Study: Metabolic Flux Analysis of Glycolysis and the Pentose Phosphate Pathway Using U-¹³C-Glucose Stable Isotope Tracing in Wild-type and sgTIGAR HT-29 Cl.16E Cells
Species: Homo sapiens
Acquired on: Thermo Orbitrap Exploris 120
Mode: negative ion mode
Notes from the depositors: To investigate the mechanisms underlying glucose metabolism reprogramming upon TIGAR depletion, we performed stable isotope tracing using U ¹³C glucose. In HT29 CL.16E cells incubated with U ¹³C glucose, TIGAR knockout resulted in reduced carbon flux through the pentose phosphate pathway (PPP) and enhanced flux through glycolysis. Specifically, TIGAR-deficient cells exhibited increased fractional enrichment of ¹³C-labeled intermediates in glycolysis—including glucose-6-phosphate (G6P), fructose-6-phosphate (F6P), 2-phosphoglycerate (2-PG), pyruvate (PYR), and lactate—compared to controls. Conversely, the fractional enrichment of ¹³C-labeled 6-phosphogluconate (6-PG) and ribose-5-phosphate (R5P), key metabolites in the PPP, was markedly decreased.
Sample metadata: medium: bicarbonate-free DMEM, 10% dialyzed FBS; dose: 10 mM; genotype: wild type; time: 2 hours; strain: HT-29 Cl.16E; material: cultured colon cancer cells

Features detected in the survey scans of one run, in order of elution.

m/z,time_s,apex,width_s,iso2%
986.7789,24,2.3e5,3,-
356.2628,25,1.3e6,3,-
357.1496,25,1.1e6,3,-
354.2472,25,1.0e6,3,-
804.5765,25,7.8e5,4,-
321.2199,25,6.1e5,3,-
840.5757,25,5.9e5,4,-
722.5130,25,5.5e5,4,-
251.2016,25,3.6e5,2,-
749.5325,25,3.3e5,2,-
748.5497,25,3.2e5,3,-
830.6273,25,3.0e5,3,-
772.5304,25,2.9e5,2,-
765.5036,25,2.7e5,3,-
715.5114,25,2.7e5,4,-
317.2122,25,2.7e5,4,-
791.5197,25,2.5e5,4,-
820.5539,25,2.2e5,3,-
490.2294,25,2.2e5,2,-
760.5133,25,2.2e5,3,-
257.1394,25,2.0e5,2,-
845.6106,25,1.6e6,5,-
342.2471,25,1.1e6,3,-
746.5135,25,8.8e5,4,-
720.4975,25,8.2e5,5,-
802.5976,25,6.9e5,4,-
793.5697,25,5.9e5,4,-
802.5603,25,5.6e5,4,-
73.0295,25,4.7e5,54,-
237.1860,25,4.3e5,2,-
742.5386,25,3.6e5,4,-
149.0608,25,3.1e5,3,-
779.5580,25,2.8e5,1,-
390.3224,25,2.7e5,1,-
87.6166,25,2.2e5,3,-
343.2279,25,1.9e5,2,-
217.9765,25,1.8e6,1,-
299.2592,25,1.4e6,4,-
764.5453,25,1.2e6,4,-
736.5130,25,9.3e5,4,-
776.5448,25,8.4e5,4,-
319.2279,25,3.7e5,4,-
349.1444,25,3.5e5,3,-
90.7312,25,3.4e5,4,-
716.5221,25,2.9e5,3,-
362.2912,25,2.7e5,3,-
154.9474,25,2.7e5,9,-
433.3323,25,2.4e5,1,-
155.0714,25,2.0e5,1,-
128.0353,25,1.8e5,3,-
239.1289,25,1.8e6,2,-
339.1812,25,3.6e5,2,-
223.1704,25,3.5e5,4,-
413.2092,25,3.3e5,3,-
285.2436,25,2.3e5,3,-
723.5165,25,2.1e5,3,-
283.1552,25,2.0e5,3,-
641.0906,25,1.8e5,144,-
168.9894,26,1.2e6,8,-
144.0455,26,5.5e5,1,-
777.5842,26,5.2e5,5,-
151.0401,26,5.2e5,1,-
748.5284,26,3.7e5,4,-
121.0296,26,3.7e5,3,-
314.2160,26,1.9e5,3,-
224.0565,26,1.3e6,1,-
295.2280,26,1.0e6,3,-
197.1546,26,6.9e5,1,-
207.1391,26,5.8e5,3,-
281.1734,26,5.2e5,2,-
211.1703,26,5.1e5,3,-
195.0663,26,3.8e5,2,-
688.4924,26,2.6e5,3,-
686.4766,26,2.3e5,4,-
185.1546,26,1.1e6,1,-
708.4458,26,6.8e5,4,-
734.4611,26,5.9e5,4,-
714.5079,26,5.2e5,4,-
277.1809,26,2.8e5,2,-
255.1967,26,2.6e5,3,-
410.2347,26,2.6e5,3,-
537.3647,26,2.4e5,2,-
94.0047,26,2.7e5,1,-
285.1343,26,2.6e5,3,-
197.1547,27,9.4e5,3,-
225.0720,27,2.5e5,1,-
233.1547,27,2.2e5,6,-
243.1602,27,2.0e5,2,-
354.1089,27,1.8e5,2,-
271.2279,27,1.8e6,3,-
680.4143,27,2.8e5,5,-
328.1191,27,2.2e5,2,-
84.9907,28,5.1e5,1,-
706.4301,28,3.8e5,5,-
311.2228,28,3.4e5,4,-
353.0488,28,9.5e5,2,-
277.1446,28,7.2e5,2,-
249.1496,28,4.8e5,2,-
230.9969,28,4.3e5,2,-
241.1810,28,2.7e5,3,-
630.3414,28,2.5e5,5,-
183.0047,28,1.4e6,1,-
182.0095,28,3.5e5,1,-
283.1340,28,2.1e5,2,-
241.0731,28,1.2e6,2,-
251.1653,28,6.5e5,2,-
759.5658,28,5.4e5,5,-
93.0094,29,8.7e5,1,-
253.1235,29,3.3e5,2,-
654.3413,29,1.9e5,5,-
162.9824,29,1.7e6,1,-
761.5817,29,9.1e5,5,12
273.1272,29,8.5e5,5,-
733.5503,29,3.1e5,5,-
135.0447,29,2.2e5,1,-
215.0020,29,1.4e6,1,5
582.3420,29,7.2e5,5,8
165.9791,29,7.0e5,1,-
183.1390,29,5.1e5,4,-
227.1653,29,2.9e5,4,-
606.3414,29,2.8e5,5,-
375.1788,29,2.3e5,2,-
236.1054,29,1.8e6,2,-
221.1547,29,9.5e5,2,-
295.1339,29,4.0e5,3,-
378.1533,29,3.3e5,2,-
313.2385,29,2.5e5,7,-
220.1468,29,2.1e5,2,-
534.3202,29,1.9e5,5,-
169.1234,30,3.8e5,3,-
309.1705,30,3.5e5,4,-
243.1965,30,3.0e5,3,-
98.9491,30,2.5e5,2,-
315.2541,30,2.3e5,4,-
146.9660,30,1.8e6,5,-
580.3257,30,1.7e6,5,-
283.1915,30,2.8e5,4,-
239.1264,30,1.3e6,2,-
99.0087,30,1.9e5,2,-
237.1860,30,3.1e5,2,-
281.1759,30,2.2e5,2,-
613.2507,30,1.9e5,3,-
187.0070,31,8.6e5,1,16
213.1496,31,6.3e5,2,-
414.2133,31,5.9e5,3,-
554.3096,31,4.5e5,5,-
555.2936,31,3.7e5,4,-
281.1183,31,1.9e5,2,-
553.2767,31,1.0e6,4,-
172.0404,31,3.3e5,1,-
634.2761,31,2.0e5,4,-
158.9391,31,1.9e5,70,-
269.1395,31,1.5e6,2,-
72.9931,31,3.1e5,2,-
121.0408,31,1.9e5,1,-
225.1496,32,3.4e5,4,-
203.0020,32,2.3e5,2,-
610.2762,32,2.2e5,4,-
530.2892,32,5.8e5,4,-
270.2075,32,4.9e5,2,-
285.2072,32,3.9e5,3,-
885.5501,32,3.0e5,3,-
883.5344,32,2.8e5,3,-
273.1343,32,2.6e5,3,-
129.0558,32,2.5e5,2,-
585.3524,32,2.4e5,2,-
225.1110,32,2.2e5,2,-
881.5189,32,2.0e5,3,-
608.2608,32,1.8e5,3,-
297.1133,32,1.8e5,2,-
504.2734,32,6.8e5,3,-
909.5500,32,2.1e5,3,-
758.4978,32,8.4e5,2,-
835.5344,32,7.8e5,2,20
628.3624,32,7.5e5,2,-
760.5141,32,6.9e5,2,-
786.5293,32,6.6e5,3,-
732.4822,32,5.9e5,2,-
833.5187,32,5.6e5,2,-
297.1344,32,5.4e5,2,-
538.3514,32,4.4e5,3,-
583.3356,32,4.2e5,2,-
492.3460,32,4.0e5,4,-
201.1133,32,3.8e5,1,-
861.5502,32,3.6e5,2,-
565.3623,32,3.1e5,2,-
509.2884,32,2.8e5,3,-
300.0878,32,2.6e5,2,-
125.0972,32,2.4e5,1,-
664.3812,32,2.2e5,2,-
502.2577,32,2.2e5,2,-
608.3930,32,2.2e5,2,-
492.2732,32,2.1e5,3,-
540.3672,33,1.4e6,2,-
464.3147,33,1.3e6,2,-
537.3311,33,9.3e5,2,-
401.0878,33,9.1e5,1,-
199.1340,33,8.7e5,2,-
626.3464,33,8.6e5,2,-
602.3465,33,8.2e5,2,-
163.0612,33,7.7e5,1,-
506.3250,33,7.5e5,2,-
187.1340,33,7.1e5,2,-
568.3622,33,6.8e5,2,-
807.5033,33,6.7e5,2,-
578.3464,33,6.4e5,2,-
566.3827,33,6.0e5,2,-
329.2334,33,5.8e5,2,-
557.3207,33,5.7e5,2,-
339.0407,33,5.3e5,1,-
563.3466,33,5.2e5,2,-
540.3308,33,5.2e5,1,-
508.3409,33,5.0e5,2,-
568.3987,33,4.9e5,2,-
198.0772,33,4.7e5,1,-
566.3462,33,4.7e5,2,-
287.2228,33,4.7e5,2,-
215.1653,33,4.6e5,1,-
256.1919,33,4.3e5,1,-
335.1476,33,4.2e5,1,-
450.2990,33,4.2e5,2,-
295.1552,33,4.0e5,1,-
249.0323,33,4.0e5,1,-
604.3626,33,4.0e5,2,-
600.3311,33,3.7e5,2,-
341.0378,33,3.2e5,1,-
662.3654,33,3.0e5,2,-
241.1445,33,2.5e5,4,-
237.1497,33,2.3e5,2,-
857.5186,33,2.3e5,2,-
483.1695,33,2.2e5,1,-
466.3302,33,2.2e5,2,-
338.1222,33,2.1e5,2,-
351.2176,33,1.9e5,2,-
676.3828,33,1.8e5,1,-
172.9914,33,1.8e6,1,-
526.3149,33,1.4e6,2,-
285.1262,33,1.3e6,1,-
221.0819,33,1.0e6,1,-
452.2783,33,9.2e5,2,-
134.0473,33,9.1e5,1,-
526.2945,33,9.0e5,2,-
462.2991,33,7.9e5,1,-
365.1176,33,7.8e5,1,-
203.0866,33,7.6e5,2,-
185.1183,33,7.4e5,1,-
699.4172,33,6.9e5,2,-
193.0904,33,6.7e5,1,-
177.0921,33,5.2e5,1,-
636.3495,33,5.1e5,2,-
287.1402,33,5.1e5,1,-
173.1183,33,4.9e5,1,-
387.2120,33,4.7e5,1,-
476.2783,33,4.5e5,2,-
514.3245,33,4.4e5,1,-
713.3968,33,4.1e5,2,-
639.3960,33,4.1e5,2,-
502.2941,33,3.7e5,2,-
711.3810,33,3.5e5,1,-
197.1184,33,3.3e5,1,-
129.0922,33,3.3e5,1,-
267.1602,33,3.1e5,2,-
227.1289,33,3.1e5,1,-
450.2068,33,3.0e5,1,-
435.2517,33,2.9e5,2,-
277.0177,33,2.9e5,1,-
201.1496,33,2.9e5,2,-
255.1027,33,2.8e5,1,-
345.1554,33,2.6e5,1,-
535.3152,33,2.4e5,1,-
165.0557,33,2.4e5,1,-
201.0710,33,2.3e5,2,-
94.0298,33,2.3e5,1,-
513.2025,33,2.2e5,1,-
702.3917,33,2.2e5,1,-
183.1027,33,2.0e5,2,-
653.3755,33,2.0e5,2,-
329.1905,33,1.8e6,1,-
450.2626,33,1.3e6,2,-
498.2894,33,1.1e6,2,-
296.0824,33,4.8e5,1,-
777.4493,33,4.1e5,2,-
264.1581,33,2.3e5,1,-
466.1695,33,2.0e5,1,-
749.4183,33,1.9e5,2,-
158.0612,33,1.8e5,1,-
415.0945,33,1.3e6,2,-
171.0597,33,7.5e5,2,-
667.1903,33,4.0e5,1,-
171.1027,33,3.8e5,3,-
751.4338,33,3.6e5,3,-
397.1867,33,3.1e5,2,-
355.0733,33,2.2e5,2,-
524.2988,34,3.2e5,4,-
522.2838,34,4.0e5,58,-
114.9363,35,1.9e5,2,-
112.9856,35,1.2e6,4,-
188.9863,36,4.1e5,2,-
123.9021,37,4.6e5,11,-
114.9363,37,2.7e5,11,-
143.9915,39,3.3e5,11,-
116.9286,42,7.7e5,13,-
168.9894,43,7.7e5,7,-
119.9470,46,2.8e5,15,-
418.0691,47,2.2e5,6,-
192.0489,48,5.2e5,7,-
141.0170,48,2.0e6,12,-
143.9915,48,3.4e5,5,-
371.0595,48,2.4e5,14,-
168.9894,49,7.7e5,2,-
115.0765,49,2.3e5,8,-
182.0459,50,3.9e5,6,-
111.0200,50,4.8e5,4,-
168.9894,51,7.1e5,2,-
119.9470,51,2.9e5,2,-
129.0558,52,8.2e5,4,-
112.0517,52,3.7e5,14,-
143.9914,52,3.1e5,1,-
141.0170,53,1.9e6,1,-
168.9894,53,7.0e5,3,-
141.0170,54,1.9e6,3,-
165.0782,54,1.9e5,6,-
119.9470,54,3.0e5,4,-
80.9652,55,3.8e5,2,-
150.0561,55,4.0e5,1,-
95.0251,55,1.8e5,3,-
166.0509,56,5.5e5,1,-
142.0874,56,2.0e5,7,-
143.9915,56,3.4e5,4,-
119.9470,57,3.2e5,4,-
168.9894,57,7.2e5,4,-
143.9915,58,3.5e5,2,-
142.0874,58,2.4e5,4,-
141.0170,58,1.9e6,4,-
122.0612,58,2.8e5,2,-
151.0594,58,2.0e5,5,-
116.9286,58,7.6e5,3,-
138.0561,58,3.9e5,2,-
168.9894,59,7.5e5,6,-
85.0043,59,3.4e5,7,-
138.0561,59,3.3e5,4,-
116.9286,60,7.7e5,3,-
143.9915,61,3.3e5,3,-
119.9470,61,3.2e5,3,-
112.0517,61,3.6e5,2,-
143.9915,62,3.4e5,6,-
101.0608,62,4.8e5,2,-
85.0043,62,2.8e5,4,-
119.9470,63,3.1e5,3,-
116.9286,64,7.3e5,2,-
139.0765,64,5.2e5,1,-
141.0171,64,1.9e6,1,-
168.9894,65,7.7e5,5,-
438.0265,65,3.0e5,11,-
101.0608,65,1.3e6,3,-
139.0765,65,9.9e5,4,-
268.0439,65,7.4e5,5,-
85.0043,65,2.7e5,8,-
116.9286,66,7.1e5,2,-
287.0513,66,4.1e5,5,-
119.9470,66,3.0e5,4,-
101.0608,66,1.5e6,1,-
290.0259,66,2.8e5,6,-
205.0482,66,2.1e5,6,-
116.9286,67,6.9e5,6,-
375.0308,67,4.9e5,11,-
211.1340,68,1.8e5,47,-
168.9894,69,7.4e5,4,-
139.0765,69,5.6e5,2,-
112.9856,69,1.9e5,16,-
143.9915,72,3.5e5,5,-
119.9470,72,3.3e5,5,-
134.0472,72,6.7e5,1,-
116.9286,73,6.9e5,1,-
134.0473,73,6.6e5,1,-
168.9894,73,6.8e5,1,-
119.9470,74,3.2e5,2,-
82.9541,74,3.2e5,2,-
168.9894,75,6.7e5,2,-
266.0895,75,2.1e5,7,-
119.9470,76,3.3e5,1,-
116.9286,77,6.8e5,13,-
168.9894,77,6.4e5,1,-
248.0234,78,2.1e5,4,-
85.0043,79,4.2e5,11,-
143.9915,79,4.0e5,8,-
73.0295,80,2.6e5,2,-
597.3046,80,5.0e5,50,-
211.8826,81,3.0e5,2,-
143.9915,81,4.3e5,7,-
168.9894,81,6.6e5,5,-
599.3212,81,1.9e5,33,-
168.9894,83,6.8e5,3,-
243.0623,84,8.3e5,5,-
73.0295,84,2.6e5,4,-
121.0295,85,2.2e5,1,-
168.9894,86,6.3e5,2,-
305.0231,87,3.0e5,60,-
387.0262,87,1.9e5,43,-
121.0295,88,1.1e6,3,-
